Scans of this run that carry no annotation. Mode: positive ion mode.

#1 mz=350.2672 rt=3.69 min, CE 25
84.949, 25
90.978, 38
91.916, 27
105.117, 27
162.932, 26
304.261, 100
350.266, 96

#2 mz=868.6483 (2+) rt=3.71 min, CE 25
87.045, 42
97.482, 21
99.081, 42
108.086, 30
115.076, 68
117.091, 100
157.123, 38
175.133, 74
204.153, 19
233.175, 47

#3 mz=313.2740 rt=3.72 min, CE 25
97.375, 36
97.484, 100
160.245, 43
244.871, 100
261.818, 41
313.273, 78

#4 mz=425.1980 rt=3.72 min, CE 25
88.113, 100
136.149, 35
167.798, 32
196.868, 35
220.934, 53
288.920, 44
390.131, 30

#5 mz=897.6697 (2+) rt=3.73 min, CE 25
87.045, 36
97.483, 17
99.081, 20
101.097, 22
108.087, 29
115.076, 41
117.091, 100
157.123, 23
175.133, 57
233.175, 31

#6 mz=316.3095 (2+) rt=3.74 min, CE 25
78.196, 10
97.482, 20
101.627, 11
140.144, 61
218.436, 11
266.893, 72
424.009, 12
492.475, 100
493.477, 21
518.494, 26

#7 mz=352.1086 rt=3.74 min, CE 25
97.483, 11
102.128, 100
109.893, 9
144.757, 9
160.291, 9

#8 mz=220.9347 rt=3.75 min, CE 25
86.456, 6
90.977, 100
95.086, 6
97.484, 8
203.676, 6

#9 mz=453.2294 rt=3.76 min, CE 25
102.128, 100
316.871, 7
435.330, 3

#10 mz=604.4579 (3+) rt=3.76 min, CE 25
97.484, 52
108.086, 56
117.092, 100
149.587, 38
175.133, 73
489.922, 41
514.515, 38
585.277, 40
604.465, 61
626.092, 37

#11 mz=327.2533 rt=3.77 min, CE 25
81.071, 67
109.101, 47
127.112, 60
133.086, 51
292.996, 35
327.252, 100

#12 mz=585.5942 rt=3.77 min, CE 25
256.262, 20
284.294, 19
312.326, 24
359.083, 9
585.593, 100

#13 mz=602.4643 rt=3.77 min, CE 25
256.263, 38
300.291, 13
395.942, 6
602.464, 100

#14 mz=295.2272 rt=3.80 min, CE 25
121.940, 44
164.920, 49
185.808, 43
266.894, 100
277.215, 52
295.226, 67

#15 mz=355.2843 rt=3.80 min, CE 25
76.875, 33
81.071, 52
118.004, 35
222.831, 36
355.281, 100

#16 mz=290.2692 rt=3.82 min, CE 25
224.213, 5
224.234, 5
242.249, 13
262.184, 6
290.268, 100

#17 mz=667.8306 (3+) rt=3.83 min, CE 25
97.485, 46
117.091, 100
175.135, 57
248.372, 52
360.326, 50
368.253, 45
714.808, 44
977.105, 49
1647.952, 48
1709.540, 54

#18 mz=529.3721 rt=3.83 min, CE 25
84.004, 6
104.108, 14
161.811, 6
184.073, 22
205.770, 6
410.222, 8
529.370, 100

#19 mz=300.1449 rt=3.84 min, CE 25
83.953, 5
105.860, 5
250.918, 6
300.145, 100

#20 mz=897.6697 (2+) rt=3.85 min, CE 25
87.045, 37
99.081, 31
101.097, 27
108.086, 30
115.076, 50
117.091, 100
157.123, 20
175.133, 68
233.175, 50
291.217, 17

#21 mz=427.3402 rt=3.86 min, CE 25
181.782, 3
193.885, 3
266.711, 3
278.758, 3
381.269, 10
427.340, 100

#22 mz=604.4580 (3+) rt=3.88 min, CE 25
97.484, 41
108.086, 39
117.092, 100
153.579, 37
175.133, 89
291.217, 36
489.802, 35
832.244, 44
838.699, 44
1272.371, 41

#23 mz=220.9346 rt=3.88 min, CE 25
90.977, 100
97.478, 5
97.483, 11
148.543, 4

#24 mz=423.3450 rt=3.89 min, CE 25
85.240, 9
90.228, 11
95.086, 10
97.479, 14
97.485, 20
103.621, 10
116.808, 9
121.408, 9
281.354, 10
423.345, 100

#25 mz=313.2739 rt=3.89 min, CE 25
109.101, 78
244.870, 100
252.916, 60
269.886, 51
296.332, 68
313.271, 64

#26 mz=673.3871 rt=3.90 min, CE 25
253.131, 8
279.111, 10
339.288, 11
357.087, 5
427.088, 4
494.326, 14
514.352, 57
595.408, 100
629.388, 5
673.387, 91

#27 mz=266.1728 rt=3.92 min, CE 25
86.936, 13
122.038, 12
266.173, 100

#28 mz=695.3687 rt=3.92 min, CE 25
114.092, 11
152.955, 8
186.147, 7
204.007, 100
238.045, 7
361.268, 10
579.268, 25
695.364, 16

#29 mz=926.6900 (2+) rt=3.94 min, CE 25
87.045, 37
97.482, 25
99.081, 28
115.076, 41
117.091, 100
157.123, 31
175.133, 45
233.174, 23
256.103, 18
461.530, 19

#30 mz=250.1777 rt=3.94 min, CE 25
164.931, 11
241.989, 12
245.281, 8
250.178, 100

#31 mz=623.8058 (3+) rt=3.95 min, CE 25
87.044, 34
89.873, 30
97.484, 38
115.076, 35
117.091, 84
233.175, 61
579.258, 100
819.884, 31
1037.809, 29
1395.662, 31

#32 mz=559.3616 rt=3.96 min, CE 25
163.196, 6
221.755, 5
231.014, 5
256.264, 100
257.267, 78
507.314, 5
559.359, 73

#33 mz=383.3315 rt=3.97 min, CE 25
81.070, 7
90.977, 7
109.102, 23
137.830, 6
149.141, 6
347.299, 7
350.767, 7
383.330, 100

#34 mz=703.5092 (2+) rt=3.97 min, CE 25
89.060, 100
97.481, 67
114.093, 27
133.086, 84
177.113, 37
363.320, 33
1143.467, 35

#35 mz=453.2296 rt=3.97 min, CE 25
102.128, 100
119.962, 15
316.870, 39

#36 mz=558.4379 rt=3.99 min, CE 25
88.076, 1
91.073, 1
102.092, 1
256.242, 1
256.264, 59
260.870, 1
540.420, 1
558.438, 100

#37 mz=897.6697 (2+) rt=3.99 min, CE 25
87.045, 36
99.081, 33
101.096, 21
108.086, 20
115.076, 41
117.092, 100
137.106, 14
157.123, 28
175.133, 75
233.175, 25

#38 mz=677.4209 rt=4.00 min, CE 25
97.009, 20
120.124, 21
152.971, 17
160.043, 92
202.060, 18
217.064, 100
335.106, 88
500.374, 44

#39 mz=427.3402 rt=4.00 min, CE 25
84.875, 18
288.958, 21
427.339, 100

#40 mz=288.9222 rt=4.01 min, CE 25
90.977, 100
128.156, 3
220.935, 48

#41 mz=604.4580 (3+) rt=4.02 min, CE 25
89.824, 42
95.784, 42
97.480, 51
115.076, 68
117.091, 100
135.612, 46
175.133, 72
472.891, 44
604.456, 51
606.676, 49

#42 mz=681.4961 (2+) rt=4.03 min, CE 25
89.060, 76
97.484, 35
106.704, 27
133.086, 100
177.111, 33
183.463, 27
701.105, 30
800.646, 29
1251.130, 35
1295.991, 30

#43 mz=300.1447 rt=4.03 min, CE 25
76.881, 5
165.990, 4
182.047, 4
290.359, 5
300.145, 100

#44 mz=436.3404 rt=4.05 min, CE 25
93.531, 66
96.321, 71
97.479, 78
97.485, 100
106.055, 65
189.947, 64
278.210, 75

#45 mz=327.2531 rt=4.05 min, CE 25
81.071, 50
83.086, 93
89.060, 55
95.086, 82
109.101, 62
127.112, 93
133.087, 46
177.951, 46
244.757, 43
327.252, 100

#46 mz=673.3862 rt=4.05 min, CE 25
83.938, 18
283.283, 19
327.379, 23
396.463, 20
514.350, 54
589.169, 22
595.407, 100
626.841, 23
673.383, 79

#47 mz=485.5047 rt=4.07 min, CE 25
212.238, 1
256.263, 100
485.504, 15

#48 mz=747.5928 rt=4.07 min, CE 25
83.061, 2
83.066, 5
381.980, 1
407.295, 1
481.332, 2
490.911, 1
581.716, 1
649.616, 1
747.592, 100

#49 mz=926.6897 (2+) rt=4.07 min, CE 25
87.045, 44
97.483, 21
99.081, 32
108.086, 32
115.076, 49
117.091, 100
157.122, 20
175.133, 48
233.174, 31
1329.298, 14

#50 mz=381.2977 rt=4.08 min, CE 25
97.480, 41
169.860, 16
256.631, 18
381.301, 100

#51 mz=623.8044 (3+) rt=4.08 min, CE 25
87.045, 29
97.482, 100
108.086, 38
115.076, 35
117.092, 100
175.133, 86
233.175, 63
364.179, 21
1003.941, 22
1737.959, 24

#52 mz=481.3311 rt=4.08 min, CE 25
105.946, 6
155.081, 6
156.823, 7
299.768, 7
406.465, 8
481.332, 100

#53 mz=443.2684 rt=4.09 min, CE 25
90.977, 14
119.086, 11
323.225, 31
341.236, 100
359.245, 25
364.253, 19
443.268, 26

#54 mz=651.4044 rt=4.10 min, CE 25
160.043, 100
217.065, 81
335.107, 84
366.963, 45
471.144, 51
474.357, 77

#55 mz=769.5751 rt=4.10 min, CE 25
211.178, 1
329.242, 5
429.276, 1
454.237, 1
463.322, 3
503.308, 1
526.627, 1
573.145, 1
576.858, 1
769.575, 100

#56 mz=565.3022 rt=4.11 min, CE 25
83.050, 37
111.045, 66
129.055, 100
303.183, 47

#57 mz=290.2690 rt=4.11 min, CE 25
90.977, 7
94.103, 5
209.210, 5
242.248, 23
290.269, 100

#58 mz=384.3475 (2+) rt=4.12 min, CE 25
75.453, 44
78.957, 40
86.490, 36
97.483, 57
153.954, 31
154.398, 39
266.892, 43
316.870, 98
579.249, 61
579.335, 100

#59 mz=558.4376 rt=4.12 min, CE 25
88.076, 1
91.073, 1
91.078, 1
102.092, 1
132.861, 1
256.224, 1
256.264, 55
540.428, 1
558.438, 100

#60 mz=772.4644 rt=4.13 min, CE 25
119.086, 100
134.089, 21
184.074, 55
187.809, 21
274.862, 19
347.306, 20
443.009, 18
616.349, 21
722.493, 24

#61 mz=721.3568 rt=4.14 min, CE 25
94.088, 2
204.007, 7
217.052, 3
223.100, 3
721.357, 100

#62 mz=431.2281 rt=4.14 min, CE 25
129.055, 100
226.952, 99
392.866, 61
426.106, 73

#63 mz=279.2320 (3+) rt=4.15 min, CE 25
80.949, 100
81.071, 10
90.977, 8
95.086, 11
97.484, 8
121.102, 8
133.101, 8
250.916, 10
261.222, 20
279.231, 67

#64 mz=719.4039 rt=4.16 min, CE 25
119.086, 100
120.089, 39
136.879, 13
137.956, 15
149.957, 14
355.278, 15

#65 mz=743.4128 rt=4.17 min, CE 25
77.448, 10
97.483, 35
119.086, 100
133.065, 13
211.313, 12
235.327, 11
340.486, 11
415.817, 12

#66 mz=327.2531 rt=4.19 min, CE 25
75.071, 28
89.060, 30
95.086, 31
97.102, 41
127.112, 59
133.086, 31
217.197, 31
237.097, 35
303.181, 53
327.252, 100

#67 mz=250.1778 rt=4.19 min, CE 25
164.929, 10
193.882, 8
203.116, 7
241.988, 15
250.179, 100

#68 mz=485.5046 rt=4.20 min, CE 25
228.232, 4
256.264, 100
284.295, 3
485.505, 16

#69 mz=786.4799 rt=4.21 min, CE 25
88.113, 100
119.086, 4
184.074, 1

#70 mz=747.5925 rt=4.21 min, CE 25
83.065, 5
119.086, 11
372.354, 5
461.496, 5
700.741, 5
747.592, 100

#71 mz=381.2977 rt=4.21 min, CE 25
150.084, 21
229.921, 24
311.138, 24
381.296, 100

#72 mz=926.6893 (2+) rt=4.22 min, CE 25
87.045, 50
97.481, 36
99.081, 31
108.086, 36
115.076, 65
117.091, 100
157.122, 20
175.133, 77
233.175, 30
291.217, 20

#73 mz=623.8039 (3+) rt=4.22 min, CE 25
97.483, 71
108.086, 45
115.076, 100
117.091, 93
175.133, 79
204.155, 47
233.174, 59
625.749, 42
1415.881, 38
1809.934, 43

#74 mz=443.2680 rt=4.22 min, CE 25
83.881, 26
119.085, 32
306.843, 31
341.236, 100

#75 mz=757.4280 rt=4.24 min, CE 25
226.036, 87
280.219, 100
295.225, 69
358.207, 71

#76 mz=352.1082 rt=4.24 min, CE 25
80.841, 6
89.929, 6
97.481, 14
102.128, 100
142.649, 6

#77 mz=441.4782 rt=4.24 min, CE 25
119.086, 22
212.237, 41
230.247, 39
256.264, 100
369.099, 19
441.479, 66

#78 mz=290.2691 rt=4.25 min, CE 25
79.908, 6
242.247, 17
255.147, 6
290.268, 100

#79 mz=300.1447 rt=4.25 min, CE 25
89.061, 9
144.186, 7
232.032, 6
300.145, 100

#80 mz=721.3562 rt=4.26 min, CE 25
115.076, 1
117.092, 1
155.914, 1
250.931, 1
331.690, 1
396.978, 1
467.568, 1
721.356, 100

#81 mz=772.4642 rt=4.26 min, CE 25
119.086, 100
171.910, 22
304.038, 21
330.248, 23
578.958, 28
737.217, 26

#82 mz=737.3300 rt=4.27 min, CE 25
81.925, 5
163.871, 5
200.018, 4
551.335, 5
640.988, 4
713.471, 5
737.332, 100

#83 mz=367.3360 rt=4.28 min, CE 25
80.874, 19
81.071, 29
145.101, 21
159.117, 24
190.206, 18
269.752, 18
271.892, 19
322.360, 21
331.750, 18
367.335, 100

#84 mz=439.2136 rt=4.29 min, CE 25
88.113, 38
97.481, 46
102.128, 100
180.396, 10
187.262, 12
210.601, 10

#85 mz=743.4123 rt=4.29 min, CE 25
111.044, 9
111.879, 10
119.086, 100
303.180, 11

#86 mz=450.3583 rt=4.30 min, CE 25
80.434, 26
93.288, 26
97.484, 100
165.569, 28
182.805, 33
209.337, 32
408.031, 39

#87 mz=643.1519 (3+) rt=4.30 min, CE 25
87.045, 83
97.483, 89
115.076, 58
117.091, 100
157.058, 57
175.133, 54
263.706, 50
451.723, 52
690.021, 64
1110.338, 61

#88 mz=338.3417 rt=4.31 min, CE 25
81.071, 15
83.086, 34
88.113, 45
95.086, 19
97.102, 43
111.117, 18
114.092, 16
303.305, 28
321.316, 15
338.341, 100

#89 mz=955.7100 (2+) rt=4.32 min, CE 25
87.045, 31
97.483, 43
99.081, 35
108.086, 29
115.076, 55
117.092, 100
157.122, 28
175.133, 52
233.175, 38
454.824, 22

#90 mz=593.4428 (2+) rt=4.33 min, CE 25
79.419, 48
89.060, 93
97.479, 100
97.485, 90
103.453, 50
133.086, 59
174.163, 49
210.179, 54
240.778, 48
344.393, 52

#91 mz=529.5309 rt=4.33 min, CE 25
104.108, 17
164.041, 14
184.073, 16
256.264, 85
284.295, 100

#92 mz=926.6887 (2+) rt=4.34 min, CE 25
87.045, 39
97.479, 26
97.485, 30
99.081, 34
101.097, 37
115.075, 67
117.091, 100
157.122, 23
175.133, 76
233.175, 45

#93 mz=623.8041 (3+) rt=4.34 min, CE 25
87.045, 26
97.484, 71
108.086, 29
115.076, 43
117.092, 100
157.123, 34
175.133, 68
233.174, 56
543.294, 20
1513.539, 21

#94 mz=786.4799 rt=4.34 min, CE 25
88.113, 100
97.480, 11
101.577, 6
119.086, 8
120.193, 7
184.074, 10
471.613, 9

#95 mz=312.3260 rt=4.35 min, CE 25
77.435, 4
83.301, 4
97.480, 11
97.486, 7
178.690, 4
212.714, 4
244.871, 5
270.616, 5
312.326, 100

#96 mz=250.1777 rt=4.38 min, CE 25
97.874, 8
126.873, 8
226.963, 7
227.066, 9
241.988, 9
250.179, 100

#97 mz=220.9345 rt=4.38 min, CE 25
90.977, 100
97.480, 12
121.511, 6
130.413, 6

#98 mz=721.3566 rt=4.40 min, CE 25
114.864, 6
118.888, 6
141.875, 6
142.967, 7
143.063, 6
145.936, 7
403.777, 8
611.855, 8
661.754, 8
721.356, 100

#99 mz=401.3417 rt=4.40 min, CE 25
81.822, 19
85.716, 21
97.481, 31
133.195, 20
282.393, 24
401.341, 100

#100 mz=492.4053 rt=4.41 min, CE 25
78.849, 39
79.215, 39
96.572, 42
102.128, 100
153.454, 48
474.642, 46

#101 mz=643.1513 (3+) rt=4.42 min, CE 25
87.045, 36
97.481, 42
99.081, 18
108.086, 45
115.076, 44
117.091, 100
175.133, 65
233.174, 46
291.216, 24
1211.853, 19

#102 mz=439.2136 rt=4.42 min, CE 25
88.113, 44
102.128, 100
188.068, 11
249.822, 11

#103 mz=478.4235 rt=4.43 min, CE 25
78.897, 6
156.105, 7
200.201, 87
206.262, 8
282.823, 6
478.422, 100

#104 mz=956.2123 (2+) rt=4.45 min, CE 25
87.045, 28
99.081, 31
101.097, 19
108.086, 23
115.076, 50
117.092, 100
157.123, 24
175.133, 73
233.175, 29
1728.168, 13

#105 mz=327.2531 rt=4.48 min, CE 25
89.061, 59
127.112, 47
133.085, 34
327.252, 100

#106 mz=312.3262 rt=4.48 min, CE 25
108.961, 5
109.993, 5
171.035, 6
220.173, 5
312.326, 100

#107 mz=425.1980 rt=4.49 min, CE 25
88.113, 100
90.977, 71
102.128, 39
181.087, 26
182.862, 26
220.935, 65
288.923, 63

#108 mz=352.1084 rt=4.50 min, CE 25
77.086, 4
102.128, 100
158.066, 5
175.014, 4
184.927, 4
195.945, 4
220.832, 4

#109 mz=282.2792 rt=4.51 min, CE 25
83.086, 27
93.886, 23
97.102, 35
102.077, 22
111.074, 22
111.118, 23
166.932, 24
214.007, 24
265.255, 22
282.279, 100

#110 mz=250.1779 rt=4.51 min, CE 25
164.930, 15
182.037, 6
232.777, 7
241.987, 8
246.998, 8
250.178, 100

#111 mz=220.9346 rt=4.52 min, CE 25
90.977, 100
195.203, 6
203.178, 6

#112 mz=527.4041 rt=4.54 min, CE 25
76.417, 24
89.060, 100
97.484, 46
113.408, 26
133.086, 72
154.731, 30
177.112, 51
200.275, 28

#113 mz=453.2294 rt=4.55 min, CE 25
81.035, 3
91.049, 3
102.128, 100
316.870, 3
376.766, 3

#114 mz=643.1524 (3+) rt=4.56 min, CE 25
87.045, 31
97.482, 36
108.086, 44
115.076, 33
117.092, 100
137.107, 22
175.133, 67
233.175, 57
291.218, 19
497.790, 17

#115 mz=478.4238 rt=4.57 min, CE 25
84.049, 24
84.985, 25
200.201, 92
478.422, 100

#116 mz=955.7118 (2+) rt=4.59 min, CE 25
87.045, 49
97.484, 24
99.081, 32
101.097, 26
108.086, 47
115.076, 49
117.091, 100
157.122, 17
175.134, 70
233.175, 35

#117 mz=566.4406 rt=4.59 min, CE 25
139.844, 21
163.894, 19
379.319, 100
417.374, 35
454.150, 25
539.962, 23
566.439, 86

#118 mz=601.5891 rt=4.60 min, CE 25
199.245, 16
256.264, 100
284.295, 83
327.983, 14
362.688, 17
518.450, 14

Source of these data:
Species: Homo sapiens
Mass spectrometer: Thermo Q Exactive Orbitrap
Method: positive ion mode
Extract: methanol-chloroform lipid extraction
Genotype: STBD1 knockdown (shSTBD1)
Medium: DMEM with 10% fetal bovine serum
Strain: RCC4
Material: renal cancer cells
Dataset: Targeted Lipidomic Profiling of STBD1 Knockdown in Clear Cell Renal Carcinoma Cells
Accession: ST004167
